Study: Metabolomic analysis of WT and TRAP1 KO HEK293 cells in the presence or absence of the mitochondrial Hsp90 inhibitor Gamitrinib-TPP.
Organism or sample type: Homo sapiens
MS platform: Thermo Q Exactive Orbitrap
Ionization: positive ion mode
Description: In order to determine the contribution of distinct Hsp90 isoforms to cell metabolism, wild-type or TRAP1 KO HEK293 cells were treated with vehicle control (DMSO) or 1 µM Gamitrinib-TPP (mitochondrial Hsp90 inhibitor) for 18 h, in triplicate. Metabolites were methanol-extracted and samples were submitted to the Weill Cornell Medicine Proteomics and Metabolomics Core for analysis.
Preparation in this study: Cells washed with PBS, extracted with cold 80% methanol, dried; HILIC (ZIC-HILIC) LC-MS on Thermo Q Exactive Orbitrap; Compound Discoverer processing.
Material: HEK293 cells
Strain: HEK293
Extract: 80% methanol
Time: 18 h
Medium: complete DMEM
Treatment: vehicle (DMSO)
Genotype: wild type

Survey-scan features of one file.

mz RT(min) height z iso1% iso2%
104.107 3.34 2.1e4 - - -
338.051 3.36 2.2e4 - - -
181.108 3.38 4.8e4 - - -
216.061 3.40 5.1e4 - - -
100.051 3.40 1.9e4 - - -
300.093 3.42 5.6e4 - - -
191.008 3.42 3.3e4 - - -
120.048 3.47 7.4e4 - - -
176.074 3.47 2.2e4 - - -
215.027 3.47 2.1e4 - - -
146.060 3.47 2.1e4 - - -
161.092 3.69 4.5e4 - - -
82.945 3.71 2.6e4 - - -
167.100 3.82 2.8e4 - - -
127.073 3.85 2.1e5 - - -
237.135 3.85 1.8e4 - - -
139.098 3.87 1.9e4 - - -
85.051 3.89 1.8e4 - - -
104.992 3.94 2.4e5 - - -
168.090 3.96 2.8e4 - - -
165.926 3.96 2.2e4 - - -
197.103 4.00 3.1e4 - - -
127.061 4.05 4.1e4 - - -
203.184 4.05 1.8e4 - - -
248.149 4.05 1.8e4 - - -
100.039 4.11 7.0e4 - - -
134.060 4.14 1.5e5 - - -
188.092 4.16 2.4e4 - - -
260.186 4.18 6.0e4 - - -
151.073 4.23 3.5e4 - - -
263.096 4.25 1.6e5 1 13 -
302.196 4.31 5.0e4 1 20 -
170.072 4.31 4.7e4 - - -
399.027 4.33 1.6e5 - - -
124.076 4.33 8.0e4 - - -
151.061 4.33 5.2e4 - - -
244.119 4.33 1.8e4 - - -
170.074 4.36 1.3e5 - - -
283.122 4.38 1.1e5 - - -
193.097 4.38 2.9e4 - - -
195.081 4.38 2.8e4 - - -
456.986 4.38 2.5e4 - - -
214.088 4.40 2.6e5 1 10 -
196.078 4.40 1.0e5 - - -
213.092 4.40 7.4e4 - - -
440.054 4.40 3.1e4 - - -
126.077 4.42 7.7e4 - - -
171.078 4.42 7.0e4 - - -
415.001 4.42 5.0e4 - - -
400.031 4.42 3.5e4 - - -
484.004 4.42 2.3e4 - - -
274.055 4.42 2.0e4 - - -
355.063 4.44 6.1e4 - - -
151.062 4.44 5.9e4 - - -
135.067 4.44 4.0e4 - - -
192.063 4.44 3.8e4 - - -
170.069 4.44 2.8e4 - - -
150.078 4.44 2.4e4 - - -
170.087 4.46 1.0e5 - - -
190.054 4.53 2.2e4 - - -
161.019 4.57 6.9e4 - - -
125.084 4.57 2.1e4 - - -
150.055 4.60 1.5e5 - - -
176.092 4.60 1.9e4 - - -
202.045 4.62 2.0e4 - - -
98.071 4.64 2.2e4 - - -
180.088 4.64 2.0e4 - - -
225.135 4.66 4.0e4 - - -
374.171 4.71 1.8e4 - - -
123.941 4.73 2.3e4 - - -
207.081 4.73 2.1e4 - - -
272.186 4.80 4.7e4 1 18 -
147.053 4.80 2.7e4 - - -
162.058 4.84 3.9e4 - - -
247.167 4.93 2.6e5 - - -
246.180 4.98 3.1e4 - - -
217.986 5.00 5.2e4 - - -
246.183 5.00 3.2e4 - - -
268.152 5.02 7.9e4 - - -
254.160 5.04 2.3e4 - - -
187.097 5.04 2.1e4 - - -
206.118 5.09 3.8e4 - - -
118.123 5.09 1.9e4 - - -
180.102 5.11 4.8e4 - - -
127.073 5.20 2.6e5 - - -
113.046 5.22 3.9e4 - - -
240.102 5.27 1.2e5 1 16 -
244.154 5.27 1.0e5 1 10 -
150.113 5.36 1.2e5 1 8 -
236.033 5.36 7.9e4 - - -
174.055 5.36 2.5e4 - - -
251.077 5.45 3.5e4 - - -
224.029 5.45 1.9e4 - - -
273.059 5.45 1.8e4 - - -
248.170 5.49 3.0e4 - - -
233.152 5.51 5.3e4 - - -
268.104 5.54 4.5e4 - - -
173.081 5.54 3.2e4 - - -
85.028 5.54 2.7e4 - - -
254.136 5.56 2.1e5 1 12 -
